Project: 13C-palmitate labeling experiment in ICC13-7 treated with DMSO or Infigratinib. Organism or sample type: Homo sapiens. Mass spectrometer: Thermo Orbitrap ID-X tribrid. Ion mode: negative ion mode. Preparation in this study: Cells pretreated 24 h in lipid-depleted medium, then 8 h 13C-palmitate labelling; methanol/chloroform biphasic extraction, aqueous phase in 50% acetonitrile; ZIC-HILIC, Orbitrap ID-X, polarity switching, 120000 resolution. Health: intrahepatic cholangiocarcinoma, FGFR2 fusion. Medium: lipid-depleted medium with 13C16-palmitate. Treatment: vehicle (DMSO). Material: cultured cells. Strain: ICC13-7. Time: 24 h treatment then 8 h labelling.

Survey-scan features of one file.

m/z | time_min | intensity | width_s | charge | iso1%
209.033 | 10.61 | 2.4e5 | 23 | - | -
131.046 | 10.61 | 2.2e5 | 14 | - | -
198.072 | 10.61 | 2.2e5 | 9 | - | -
231.015 | 10.61 | 2.1e5 | 18 | - | -
94.925 | 10.61 | 1.6e5 | 37 | - | -
467.163 | 10.61 | 1.5e5 | 27 | - | -
96.009 | 10.61 | 1.4e5 | 18 | - | -
455.163 | 10.61 | 1.1e5 | 18 | - | -
349.128 | 10.61 | 1.1e5 | 18 | - | -
174.060 | 10.63 | 1.3e6 | 9 | 1 | 2
114.020 | 10.69 | 1.5e5 | 9 | - | -
135.895 | 10.70 | 4.0e5 | 14 | - | -
132.900 | 10.70 | 2.9e5 | 27 | - | -
175.043 | 10.70 | 2.7e5 | 18 | - | -
222.098 | 10.76 | 1.7e6 | 18 | 1 | 7
215.033 | 10.76 | 1.6e6 | 14 | - | -
155.046 | 10.76 | 9.3e5 | 8 | - | -
232.051 | 10.76 | 3.3e5 | 23 | - | -
157.037 | 10.76 | 3.2e5 | 10 | 1 | 4
393.156 | 10.76 | 3.2e5 | 18 | - | -
73.030 | 10.76 | 2.2e5 | 18 | - | -
147.086 | 10.76 | 1.8e5 | 13 | 1 | 8
130.087 | 10.76 | 1.2e5 | 9 | - | -
180.067 | 10.76 | 1.1e5 | 5 | - | -
157.037 | 10.78 | 4.2e5 | 14 | 1 | 3
234.048 | 10.84 | 2.1e5 | 23 | - | -
157.053 | 10.84 | 1.3e5 | 13 | - | -
146.082 | 10.85 | 1.5e6 | 14 | - | -
173.082 | 10.85 | 1.4e5 | 10 | 1 | 10
376.118 | 10.92 | 7.3e5 | 19 | 1 | 18
179.056 | 10.92 | 5.3e5 | 19 | 1 | 6
383.131 | 10.92 | 2.1e5 | 14 | - | -
302.055 | 10.92 | 1.9e5 | 23 | 1 | 8
367.105 | 10.92 | 1.7e5 | 19 | - | -
137.892 | 10.93 | 1.8e5 | 32 | - | -
180.067 | 11.00 | 1.5e6 | 9 | 1 | 11
216.036 | 11.00 | 6.2e5 | 23 | 1 | 18
135.895 | 11.00 | 5.0e5 | 14 | - | -
94.925 | 11.00 | 3.6e5 | 28 | - | -
70.946 | 11.00 | 3.3e5 | 19 | - | -
